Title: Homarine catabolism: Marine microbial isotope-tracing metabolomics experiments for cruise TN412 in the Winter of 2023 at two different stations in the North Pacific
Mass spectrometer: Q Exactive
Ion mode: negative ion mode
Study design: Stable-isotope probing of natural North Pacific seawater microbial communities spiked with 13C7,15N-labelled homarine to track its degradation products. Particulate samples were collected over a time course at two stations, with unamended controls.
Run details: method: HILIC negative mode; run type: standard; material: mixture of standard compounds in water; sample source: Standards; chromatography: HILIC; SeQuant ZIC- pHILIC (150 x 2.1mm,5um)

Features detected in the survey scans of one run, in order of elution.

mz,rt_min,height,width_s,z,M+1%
418.103,8.15,2.2e5,8,-,-
272.972,8.15,1.5e5,7,-,-
122.975,8.15,6.7e4,15,-,-
414.070,8.15,4.7e4,8,-,-
243.100,8.17,5.7e4,34,-,-
122.071,8.18,6.4e4,22,-,-
132.019,8.18,5.3e4,19,-,-
129.055,8.18,4.0e4,12,-,-
392.088,8.18,3.9e4,7,-,-
350.072,8.20,9.9e4,16,-,-
146.024,8.20,4.0e4,45,-,-
71.013,8.21,1.8e5,15,-,-
166.062,8.21,7.7e4,8,-,-
204.089,8.21,6.3e4,31,-,-
176.057,8.21,5.0e4,31,-,-
149.054,8.21,4.2e4,5,-,-
172.051,8.21,4.1e4,13,-,-
328.064,8.23,6.1e4,14,-,-
226.953,8.23,4.0e4,11,-,-
101.023,8.24,2.2e5,15,-,-
99.019,8.24,1.8e5,5,-,-
202.072,8.24,1.7e5,28,-,-
152.046,8.24,8.2e4,10,-,-
146.054,8.24,6.9e4,49,-,-
176.082,8.24,6.6e4,8,-,-
147.030,8.24,5.6e4,20,-,-
94.004,8.24,5.5e4,35,-,-
267.086,8.24,4.5e4,18,-,-
158.035,8.24,4.5e4,6,-,-
163.006,8.24,4.5e4,9,-,-
131.043,8.24,3.9e4,10,-,-
288.072,8.26,1.3e5,15,-,-
113.035,8.26,8.1e4,22,-,-
184.007,8.26,5.9e4,73,-,-
84.027,8.26,4.7e4,12,-,-
150.041,8.26,4.4e4,6,-,-
61.027,8.27,7.9e4,18,-,-
235.121,8.27,6.9e4,45,-,-
239.105,8.27,5.2e4,12,-,-
134.059,8.27,4.2e4,16,-,-
76.987,8.29,2.6e5,5,-,-
150.030,8.29,5.6e4,42,-,-
85.040,8.29,3.9e4,11,-,-
140.046,8.30,5.9e4,33,-,-
83.013,8.30,4.8e4,14,-,-
336.328,8.30,4.1e4,14,-,-
138.030,8.32,6.6e4,36,-,-
151.039,8.32,5.1e4,20,-,-
137.940,8.32,4.4e4,34,-,-
191.057,8.32,4.2e4,31,-,-
115.075,8.33,1.2e5,66,-,-
115.039,8.35,4.6e4,27,-,-
78.966,8.36,4.3e4,9,-,-
355.099,8.38,5.2e4,17,-,-
61.017,8.39,2.5e5,5,-,-
61.002,8.39,2.2e5,5,-,-
142.050,8.41,1.6e5,20,-,-
314.086,8.42,4.3e4,20,-,-
170.996,8.44,1.1e5,71,-,-
93.045,8.44,4.0e4,12,-,-
214.080,8.46,1.7e5,19,-,-
61.027,8.46,5.7e4,7,-,-
312.012,8.46,4.2e4,19,-,-
337.906,8.49,4.0e4,35,-,-
172.957,8.50,2.5e5,31,-,-
146.965,8.50,5.2e4,22,-,-
154.947,8.55,1.5e5,23,-,-
188.939,8.55,9.4e4,20,-,-
162.959,8.55,9.1e4,26,-,-
61.004,8.55,5.5e4,11,-,-
194.905,8.55,5.4e4,34,-,-
148.112,8.55,5.2e4,27,-,-
61.017,8.56,3.0e5,12,-,-
180.957,8.56,9.8e4,23,-,-
246.930,8.56,6.3e4,22,-,-
268.071,8.56,4.0e4,17,-,-
102.055,8.58,1.3e5,52,-,-
61.001,8.60,3.6e5,6,-,-
228.932,8.60,6.6e4,22,-,-
199.170,8.60,5.3e4,10,-,-
140.046,8.60,4.8e4,14,-,-
123.067,8.60,4.0e4,6,-,-
138.019,8.61,5.3e4,48,-,-
156.942,8.61,4.8e4,35,-,-
212.236,8.63,4.9e4,33,-,-
61.017,8.64,3.5e5,11,-,-
206.046,8.64,5.9e4,37,-,-
212.018,8.64,4.0e4,21,-,-
61.027,8.66,6.5e4,29,-,-
117.928,8.67,4.3e4,21,-,-
76.003,8.69,5.5e4,8,-,-
72.992,8.70,4.3e4,47,-,-
283.078,8.74,3.6e5,38,-,-
264.060,8.75,1.2e5,13,-,-
119.060,8.77,1.7e5,7,-,-
174.078,8.77,1.4e5,6,-,-
216.089,8.77,1.3e5,7,-,-
161.046,8.77,1.2e5,22,-,-
174.067,8.77,1.1e5,7,-,-
155.035,8.77,7.8e4,9,-,-
123.067,8.77,6.4e4,7,-,-
193.073,8.77,5.9e4,44,-,-
147.056,8.77,5.1e4,17,-,-
137.046,8.77,4.8e4,17,-,-
147.067,8.78,3.3e5,27,-,-
90.009,8.78,3.3e5,6,-,-
124.051,8.78,3.2e5,28,-,-
186.078,8.78,3.0e5,27,-,-
144.056,8.78,3.0e5,4,-,-
175.062,8.78,2.8e5,27,-,-
162.067,8.78,2.6e5,9,-,-
146.071,8.78,2.3e5,7,-,-
138.066,8.78,2.3e5,28,-,-
172.062,8.78,2.2e5,7,-,-
198.078,8.78,2.2e5,7,-,-
96.056,8.78,2.1e5,19,-,-
177.078,8.78,2.1e5,7,-,-
189.078,8.78,2.0e5,7,-,-
93.008,8.78,2.0e5,19,-,-
173.083,8.78,1.9e5,7,-,-
108.056,8.78,1.9e5,7,-,-
133.040,8.78,1.9e5,7,-,-
89.013,8.78,1.9e5,5,-,-
121.040,8.78,1.9e5,27,-,-
134.071,8.78,1.8e5,19,-,-
160.051,8.78,1.7e5,4,-,-
116.024,8.78,1.7e5,18,-,-
190.073,8.78,1.6e5,7,-,-
119.024,8.78,1.6e5,4,-,-
161.082,8.78,1.4e5,18,-,-
202.073,8.78,1.4e5,7,-,-
135.055,8.78,1.4e5,23,-,-
135.067,8.78,1.2e5,20,-,-
146.035,8.78,1.2e5,7,-,-
173.046,8.78,1.1e5,6,-,-
185.083,8.78,1.1e5,7,-,-
137.035,8.78,1.1e5,35,-,-
184.062,8.78,1.1e5,8,-,-
210.078,8.78,1.0e5,6,-,-
135.030,8.78,1.0e5,7,-,-
225.089,8.78,1.0e5,7,-,-
152.046,8.78,9.8e4,14,-,-
142.040,8.78,9.5e4,6,-,-
183.067,8.78,9.2e4,27,-,-
158.046,8.78,9.1e4,7,-,-
201.078,8.78,9.1e4,6,-,-
156.056,8.78,9.0e4,14,-,-
117.019,8.78,8.8e4,4,-,-
203.093,8.78,8.8e4,7,-,-
188.057,8.78,8.8e4,29,-,-
158.072,8.78,8.7e4,8,-,-
160.062,8.78,8.6e4,7,-,-
191.093,8.78,8.5e4,28,-,-
228.089,8.78,8.4e4,7,-,-
115.029,8.78,8.3e4,7,-,-
148.062,8.78,8.2e4,31,-,-
140.046,8.78,8.1e4,5,-,-
199.073,8.78,7.5e4,9,-,-
138.030,8.78,7.4e4,5,-,-
139.050,8.78,7.2e4,7,-,-
93.045,8.78,7.0e4,12,-,-
179.057,8.78,6.9e4,7,-,-
176.082,8.78,6.6e4,5,-,-
239.105,8.78,6.2e4,7,-,-
178.061,8.78,5.5e4,36,-,-
199.062,8.78,5.1e4,6,-,-
211.073,8.78,5.1e4,9,-,-
237.089,8.78,4.9e4,31,-,-
158.035,8.78,4.8e4,21,-,-
176.046,8.78,4.5e4,16,-,-
220.083,8.78,4.4e4,18,-,-
229.084,8.78,4.4e4,6,-,-
251.105,8.78,4.2e4,6,-,-
95.979,8.80,2.2e5,146,-,-
304.053,8.80,6.7e4,12,-,-
256.059,8.81,1.4e5,17,-,-
119.034,8.81,5.5e4,17,-,-
100.039,8.84,1.9e5,16,-,-
148.112,8.84,4.2e4,43,-,-
284.082,8.86,5.2e4,17,-,-
61.001,8.87,2.2e5,8,-,-
282.058,8.87,7.7e4,16,-,-
255.100,8.87,4.6e4,7,-,-
258.056,8.92,5.0e4,36,-,-
132.039,8.94,4.0e4,7,-,-
95.060,8.95,7.2e4,29,-,-
200.057,8.95,6.0e4,10,-,-
230.105,8.95,4.5e4,7,-,-
211.912,8.97,5.6e4,9,-,-
61.017,8.98,3.2e5,4,-,-
104.024,8.98,1.0e5,7,-,-
110.024,8.98,4.6e4,45,-,-
205.073,8.98,4.5e4,9,-,-
119.048,8.98,4.2e4,8,-,-
107.024,9.00,2.6e5,18,-,-
187.062,9.00,1.6e5,11,-,-
200.094,9.00,1.1e5,16,-,-
204.089,9.00,1.0e5,5,-,-
210.078,9.00,9.9e4,7,-,-
196.062,9.00,7.3e4,36,-,-
123.019,9.00,6.9e4,7,-,-
169.051,9.00,6.9e4,25,-,-
94.040,9.00,6.6e4,24,-,-
147.030,9.00,6.1e4,28,-,-
117.019,9.00,5.5e4,17,-,-
199.062,9.00,4.7e4,10,-,-
185.046,9.00,4.6e4,12,-,-
218.105,9.00,4.4e4,16,-,-
114.019,9.01,1.0e5,19,-,-
61.027,9.01,9.3e4,13,-,-
212.017,9.01,8.2e4,16,-,-
184.007,9.01,5.0e4,11,-,-
156.942,9.01,4.8e4,7,-,-
284.268,9.01,4.5e4,32,-,-
116.034,9.01,4.5e4,23,-,-
146.024,9.01,3.9e4,38,-,-
172.023,9.03,1.2e5,11,-,-
190.022,9.03,4.8e4,9,-,-
133.015,9.04,1.3e5,12,-,-
139.021,9.07,4.3e4,6,-,-
214.080,9.09,1.5e5,35,-,-
164.082,9.11,8.4e4,16,-,-
188.093,9.11,7.0e4,10,-,-
158.035,9.11,4.1e4,7,-,-
122.035,9.12,3.5e5,9,-,-
95.024,9.12,3.3e5,27,-,-
108.019,9.12,2.4e5,27,-,-
149.046,9.12,2.1e5,7,-,-
67.029,9.12,1.8e5,29,-,-
125.035,9.12,1.6e5,27,-,-
99.019,9.12,1.5e5,28,-,-
84.019,9.12,1.1e5,29,-,-
94.003,9.12,7.8e4,13,-,-
117.045,9.12,7.6e4,26,-,-
150.030,9.12,7.1e4,28,-,-
178.015,9.12,6.8e4,8,-,-
143.035,9.12,6.6e4,19,-,-
76.003,9.12,6.5e4,14,-,-
230.105,9.12,6.1e4,8,-,-
140.918,9.12,5.1e4,9,-,-
176.057,9.12,5.0e4,5,-,-
137.071,9.12,5.0e4,20,-,-
72.008,9.12,4.7e4,62,-,-
115.014,9.12,4.6e4,8,-,-
135.019,9.12,4.1e4,16,-,-
359.113,9.14,2.2e5,13,1,18
142.916,9.14,7.2e4,7,-,-
214.080,9.15,1.7e5,36,-,-
299.035,9.15,6.7e4,9,-,-
80.011,9.15,5.7e4,52,-,-
115.050,9.15,4.1e4,24,-,-
191.057,9.17,6.8e4,15,-,-
151.050,9.17,6.2e4,9,-,-
154.061,9.17,4.3e4,11,-,-
242.104,9.17,4.1e4,22,-,-
300.009,9.18,2.4e5,9,-,-
302.007,9.18,2.1e5,11,-,-
61.017,9.18,1.9e5,9,-,-
211.912,9.18,7.7e4,5,-,-
212.235,9.18,4.1e4,7,-,-
140.965,9.20,9.3e4,54,-,-
235.121,9.20,4.6e4,19,-,-
96.976,9.24,1.6e5,271,-,-
61.002,9.26,1.8e5,4,-,-
84.027,9.26,4.6e4,16,-,-
79.029,9.27,5.2e4,17,-,-
77.968,9.27,4.8e4,99,-,-
246.930,9.30,6.9e4,12,-,-
238.949,9.30,4.0e4,12,-,-
368.042,9.32,1.2e5,13,-,-
308.968,9.32,5.8e4,10,-,-
188.939,9.32,4.5e4,42,-,-
204.089,9.32,4.3e4,9,-,-
228.089,9.32,4.2e4,11,-,-
151.025,9.33,9.9e4,13,-,-
96.969,9.33,4.7e4,38,-,-
117.928,9.33,4.3e4,6,-,-
283.630,9.35,4.6e4,98,-,-
142.040,9.37,5.0e4,8,-,-
96.984,9.37,4.6e4,39,-,-
123.067,9.37,4.4e4,7,-,-
203.093,9.37,4.2e4,7,-,-
76.987,9.38,1.5e5,4,-,-
160.062,9.38,5.9e4,8,-,-
94.003,9.38,5.0e4,28,-,-
138.030,9.38,4.6e4,13,-,-
176.983,9.40,9.2e4,11,-,-
104.024,9.40,6.9e4,13,-,-
93.045,9.41,1.5e5,13,-,-
194.981,9.41,5.6e4,11,-,-
376.092,9.43,3.0e5,9,1,11
156.000,9.43,1.2e5,10,-,-
337.906,9.43,5.4e4,41,-,-
212.131,9.43,4.9e4,8,-,-
114.935,9.43,3.9e4,6,-,-
79.956,9.44,1.6e5,15,-,-
136.990,9.44,7.9e4,10,-,-
117.019,9.44,3.9e4,49,-,-
284.268,9.50,4.0e4,13,-,-
61.027,9.52,7.3e4,16,-,-
315.084,9.53,7.3e4,12,-,-
146.053,9.53,5.8e4,17,-,-
355.076,9.53,5.3e4,15,-,-
315.096,9.55,1.2e5,13,-,-
122.035,9.56,3.3e5,4,-,-
90.009,9.56,3.1e5,4,-,-
175.062,9.56,2.9e5,4,-,-
173.082,9.56,2.7e5,4,-,-
162.066,9.56,2.6e5,4,-,-
135.067,9.56,2.1e5,5,-,-
172.062,9.56,2.0e5,5,-,-
119.024,9.56,1.6e5,6,-,-
200.094,9.56,1.5e5,3,-,-
202.073,9.56,1.4e5,5,-,-
185.083,9.56,1.2e5,7,-,-
160.062,9.56,1.2e5,6,-,-
201.078,9.56,1.1e5,4,-,-
210.078,9.56,1.1e5,6,-,-
228.089,9.56,9.0e4,6,-,-
164.082,9.56,9.0e4,4,-,-
178.061,9.56,8.3e4,6,-,-
61.036,9.56,7.9e4,10,-,-
158.071,9.56,6.9e4,5,-,-
156.056,9.56,6.9e4,25,-,-
211.912,9.56,6.5e4,9,-,-
275.104,9.56,6.2e4,11,-,-
191.093,9.56,6.1e4,30,-,-
188.057,9.56,5.2e4,6,-,-
150.030,9.56,4.5e4,17,-,-
139.050,9.56,4.4e4,11,-,-
212.235,9.56,4.3e4,7,-,-
61.017,9.58,3.2e5,5,-,-
128.034,9.58,1.3e5,15,-,-
94.040,9.67,5.6e4,9,-,-
76.987,9.73,1.1e5,7,-,-
151.062,9.73,4.5e4,9,-,-
142.040,9.73,4.3e4,15,-,-
150.041,9.73,4.0e4,12,-,-
174.066,9.73,4.0e4,5,-,-
304.067,9.75,8.0e4,17,-,-
344.047,9.75,5.6e4,11,-,-
122.071,9.75,5.1e4,27,-,-
322.065,9.79,6.7e4,16,-,-
96.984,9.79,3.9e4,33,-,-
72.008,9.83,3.9e4,21,-,-
132.983,9.84,1.3e5,26,-,-
180.957,9.84,1.2e5,33,-,-
61.027,9.86,6.2e4,24,-,-
107.037,9.86,4.7e4,17,-,-
61.986,9.86,4.6e4,15,-,-
211.912,9.89,5.6e4,15,-,-
246.930,9.89,4.5e4,28,-,-
128.034,9.89,4.1e4,7,-,-
61.017,9.90,2.6e5,9,-,-
61.002,9.90,1.6e5,8,-,-
115.029,9.92,5.9e4,14,-,-
172.976,9.93,7.6e4,21,-,-
268.071,9.93,5.1e4,49,-,-
191.093,9.93,4.1e4,8,-,-
77.968,9.95,5.9e4,58,-,-
135.030,9.95,4.9e4,9,-,-
208.934,9.97,5.1e4,10,-,-
172.830,9.98,4.5e4,7,-,-
134.894,10.00,9.0e4,9,-,-
238.948,10.00,5.2e4,9,-,-
168.835,10.00,5.0e4,7,-,-
165.040,10.00,4.3e4,13,-,-
170.833,10.01,1.1e5,7,-,-
96.969,10.01,9.2e4,14,-,-
146.024,10.01,4.7e4,54,-,-
157.011,10.03,4.7e4,20,-,-
76.987,10.05,2.8e5,4,-,-
214.080,10.05,1.5e5,49,-,-
121.040,10.05,1.5e5,18,-,-
162.078,10.05,9.4e4,9,-,-
156.056,10.05,8.5e4,17,-,-
94.040,10.05,6.9e4,5,-,-
84.044,10.05,6.6e4,9,-,-
212.132,10.05,5.3e4,98,-,-
205.073,10.05,5.3e4,12,-,-
159.030,10.05,4.4e4,7,-,-
237.089,10.05,4.3e4,15,-,-
110.035,10.08,3.3e5,7,-,-
65.997,10.08,2.7e5,11,-,-
61.017,10.08,2.0e5,6,-,-
69.008,10.08,1.8e5,6,-,-
96.056,10.08,1.7e5,8,-,-
174.078,10.08,8.7e4,6,-,-
152.046,10.08,8.4e4,7,-,-
140.046,10.08,7.7e4,11,-,-
76.003,10.08,7.5e4,9,-,-
142.040,10.08,7.4e4,15,-,-
211.912,10.08,6.3e4,7,-,-
79.029,10.08,5.9e4,23,-,-
151.062,10.08,5.1e4,13,-,-
95.060,10.08,4.5e4,25,-,-
181.046,10.11,9.8e4,12,-,-
61.027,10.11,7.3e4,14,-,-
283.078,10.14,2.6e5,10,-,-
375.108,10.14,2.3e5,6,-,-
